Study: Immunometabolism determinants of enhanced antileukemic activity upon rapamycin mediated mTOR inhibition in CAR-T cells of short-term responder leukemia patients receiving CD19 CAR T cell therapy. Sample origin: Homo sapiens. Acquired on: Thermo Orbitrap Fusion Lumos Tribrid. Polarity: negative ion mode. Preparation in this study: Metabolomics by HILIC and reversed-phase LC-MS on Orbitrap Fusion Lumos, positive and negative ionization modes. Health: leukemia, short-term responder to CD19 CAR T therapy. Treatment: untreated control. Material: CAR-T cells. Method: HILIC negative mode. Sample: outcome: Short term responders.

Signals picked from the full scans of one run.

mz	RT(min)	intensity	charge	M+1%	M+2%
174.8871	9.71	5.1e4	-	-	-
298.0699	9.72	3.4e5	1	12	36
119.9470	9.72	2.9e5	-	-	-
174.8285	9.72	1.0e5	-	-	-
264.0659	9.72	5.4e4	-	-	-
248.0710	9.72	4.8e4	-	-	-
325.0890	9.73	1.9e5	1	13	-
114.9341	9.73	1.6e5	-	-	-
165.0195	9.73	1.2e5	-	-	-
155.0098	9.74	5.8e4	-	-	-
144.9235	9.74	5.8e4	-	-	-
218.1033	9.75	2.6e5	1	11	-
173.0042	9.75	2.2e5	-	-	-
115.0401	9.75	2.0e5	-	-	-
94.9807	9.75	1.4e5	-	-	-
243.0096	9.75	7.0e4	-	-	-
158.9932	9.75	4.6e4	-	-	-
201.9061	9.75	4.2e4	-	-	-
98.9720	9.76	4.3e5	-	-	-
170.8332	9.76	4.1e5	-	-	-
325.0243	9.76	1.6e5	-	-	-
235.9536	9.76	1.4e5	-	-	-
72.9931	9.76	9.8e4	-	-	-
196.9020	9.76	8.3e4	-	-	-
352.0434	9.76	7.4e4	-	-	-
327.0213	9.76	5.4e4	-	-	-
116.9340	9.76	4.8e4	-	-	-
119.0170	9.77	4.0e5	1	5	-
168.8362	9.77	2.6e5	-	-	-
172.8305	9.77	2.3e5	-	-	-
116.0100	9.77	2.3e5	-	-	-
236.9529	9.77	1.7e5	-	-	-
213.8798	9.77	1.4e5	-	-	-
192.9586	9.77	1.1e5	-	-	-
177.9031	9.77	5.4e4	-	-	-
215.8767	9.77	5.4e4	-	-	-
187.0976	9.77	4.6e4	-	-	-
235.0758	9.77	4.3e4	-	-	-
100.0040	9.77	4.1e4	-	-	-
255.8222	9.78	1.9e5	-	-	-
257.8192	9.78	1.9e5	-	-	-
108.9020	9.79	3.9e5	-	-	-
110.8991	9.79	2.7e5	-	-	-
96.9763	9.79	2.4e5	-	-	-
135.9209	9.79	1.4e5	-	-	-
116.9725	9.79	1.2e5	-	-	-
340.9983	9.79	8.5e4	-	-	-
234.9212	9.79	4.2e4	-	-	-
172.9579	9.80	4.7e5	-	-	-
132.9464	9.80	4.3e5	-	-	-
263.0520	9.80	2.7e5	1	13	7
196.9943	9.80	2.3e5	-	-	-
162.9399	9.80	1.3e5	-	-	-
239.0076	9.80	1.2e5	-	-	-
154.9475	9.80	9.7e4	-	-	-
174.9539	9.80	8.2e4	-	-	-
232.9792	9.80	6.5e4	-	-	-
256.9611	9.80	5.6e4	-	-	-
173.9575	9.80	4.6e4	-	-	-
87.0200	9.81	1.6e5	-	-	-
159.9652	9.81	1.6e5	-	-	-
134.9436	9.81	1.4e5	-	-	-
244.0826	9.81	1.4e5	-	-	-
330.8982	9.81	9.4e4	-	-	-
304.8561	9.81	4.2e4	-	-	-
221.0307	9.82	2.0e5	-	-	-
426.8776	9.82	1.4e5	-	-	-
262.0932	9.82	8.5e4	-	-	-
428.8751	9.82	7.7e4	-	-	-
273.9786	9.82	5.6e4	-	-	-
281.1077	9.82	4.2e4	-	-	-
144.9734	9.83	3.8e5	-	-	-
263.0972	9.84	4.0e5	1	13	-
146.9261	9.84	9.2e4	-	-	-
147.0677	9.84	7.1e4	-	-	-
233.0867	9.84	5.4e4	-	-	-
132.9465	9.85	3.5e5	-	-	-
132.9295	9.85	6.9e4	-	-	-
143.9707	9.85	4.3e4	-	-	-
128.9596	9.86	1.2e5	-	-	-
730.8385	9.86	5.0e4	-	-	-
242.9503	9.86	4.6e4	-	-	-
163.9416	9.86	4.6e4	-	-	-
240.9523	9.87	3.0e5	-	-	-
534.8839	9.87	2.3e5	1	15	40
744.8543	9.87	1.8e5	1	19	60
632.8613	9.87	1.4e5	1	12	52
356.9416	9.87	1.3e5	-	-	-
454.9191	9.87	1.2e5	-	-	-
187.0014	9.87	8.7e4	-	-	-
139.9757	9.87	8.0e4	-	-	-
552.8968	9.87	7.8e4	-	-	-
157.2615	9.87	4.3e4	-	-	-
156.7220	9.87	4.1e4	-	-	-
394.2520	9.88	1.1e5	-	-	-
210.9626	9.88	9.0e4	-	-	-
171.0065	9.88	8.7e4	-	-	-
97.9773	9.88	6.7e4	-	-	-
280.9656	9.88	5.9e4	-	-	-
324.9136	9.88	5.3e4	-	-	-
650.8745	9.88	4.7e4	-	-	-
238.9940	9.89	6.4e4	-	-	-
154.8982	9.89	5.1e4	-	-	-
159.1260	9.89	5.0e4	-	-	-
73.0295	9.90	3.9e5	-	-	-
352.9244	9.90	4.9e4	-	-	-
159.9982	9.90	4.3e4	-	-	-
101.0245	9.91	2.1e5	-	-	-
156.9766	9.91	1.7e5	-	-	-
228.0643	9.91	1.6e5	1	11	-
130.9312	9.93	1.4e5	-	-	-
130.0874	9.94	5.6e5	1	6	-
147.9466	9.94	4.8e4	-	-	-
221.0601	9.96	8.5e4	-	-	-
132.9464	9.97	4.0e5	-	-	-
101.0244	9.97	2.6e5	1	6	-
328.9006	9.97	1.8e5	1	7	-
524.8549	9.97	7.1e4	-	-	-
273.9786	9.97	5.5e4	-	-	-
526.8528	9.97	4.3e4	-	-	-
119.0170	9.98	4.1e5	-	-	-
221.0307	9.98	2.2e5	-	-	-
114.9363	9.98	7.6e4	-	-	-
87.0200	9.99	3.3e5	-	-	-
112.9225	9.99	2.7e5	-	-	-
159.9653	10.00	1.9e5	-	-	-
434.9481	10.00	6.0e4	-	-	-
295.0647	10.00	4.6e4	-	-	-
123.9021	10.02	2.3e5	-	-	-
116.0354	10.02	9.9e4	-	-	-
336.9711	10.02	8.9e4	1	11	15
132.9465	10.03	3.6e5	1	3	-
125.8999	10.03	9.8e4	-	-	-
98.0248	10.03	8.2e4	-	-	-
112.9226	10.04	2.7e5	-	-	-
162.9399	10.04	1.6e5	-	-	-
198.9904	10.04	5.1e4	-	-	-
115.0401	10.04	1.9e5	-	-	-
160.0615	10.04	4.6e4	-	-	-
314.9802	10.06	5.3e4	-	-	-
196.9943	10.07	3.1e5	-	-	-
236.9529	10.08	2.6e5	-	-	-
87.0088	10.08	2.4e5	-	-	-
159.9392	10.09	6.0e4	-	-	-
250.9816	10.10	2.0e5	-	-	-
108.9020	10.10	1.9e5	-	-	-
135.9209	10.10	1.4e5	-	-	-
110.8991	10.10	1.2e5	-	-	-
252.9784	10.10	8.3e4	-	-	-
137.9181	10.10	4.5e4	-	-	-
212.9273	10.11	6.1e4	-	-	-
100.9337	10.12	1.1e5	-	-	-
235.0758	10.12	7.4e4	-	-	-
196.9018	10.12	6.7e4	-	-	-
115.9208	10.12	5.8e4	-	-	-
198.8973	10.12	4.7e4	-	-	-
212.9649	10.12	4.4e4	-	-	-
330.9558	10.12	4.1e4	-	-	-
174.9540	10.13	1.3e5	-	-	-
177.0340	10.13	1.3e5	-	-	-
256.9610	10.13	1.1e5	-	-	-
155.0019	10.14	3.9e5	-	-	-
96.9763	10.14	2.4e5	-	-	-
232.9789	10.14	1.1e5	-	-	-
116.0100	10.14	9.2e4	-	-	-
270.9350	10.14	5.9e4	-	-	-
144.9235	10.14	4.7e4	-	-	-
292.9459	10.14	5.9e4	-	-	-
194.9059	10.15	3.5e5	-	-	-
248.9734	10.15	6.1e4	-	-	-
176.9494	10.15	5.6e4	-	-	-
244.0674	10.16	1.1e5	-	-	-
361.1552	10.16	4.2e4	-	-	-
232.9247	10.17	3.6e5	-	-	-
146.9660	10.17	3.3e5	-	-	-
96.9763	10.17	2.6e5	-	-	-
154.9475	10.17	1.7e5	-	-	-
288.9088	10.17	1.1e5	-	-	-
278.0004	10.17	9.4e4	-	-	-
272.8832	10.17	9.2e4	-	-	-
173.9575	10.17	8.9e4	-	-	-
195.9058	10.17	6.0e4	-	-	-
148.0438	10.18	7.3e4	-	-	-
234.9210	10.18	5.8e4	-	-	-
155.0018	10.19	4.3e5	-	-	-
210.9314	10.19	3.9e5	-	-	-
209.9342	10.19	7.2e4	-	-	-
117.0557	10.19	6.3e4	-	-	-
187.0976	10.19	4.4e4	-	-	-
119.0170	10.20	4.1e5	-	-	-
286.9119	10.20	2.3e5	-	-	-
349.0479	10.20	2.3e5	1	11	-
260.0710	10.20	1.9e5	1	11	-
218.0604	10.20	7.7e4	-	-	-
292.8915	10.20	5.6e4	-	-	-
175.0012	10.20	4.6e4	-	-	-
237.9497	10.21	6.5e4	-	-	-
233.9243	10.21	5.3e4	-	-	-
117.9287	10.23	1.7e5	1	7	-
114.9341	10.23	7.4e4	-	-	-
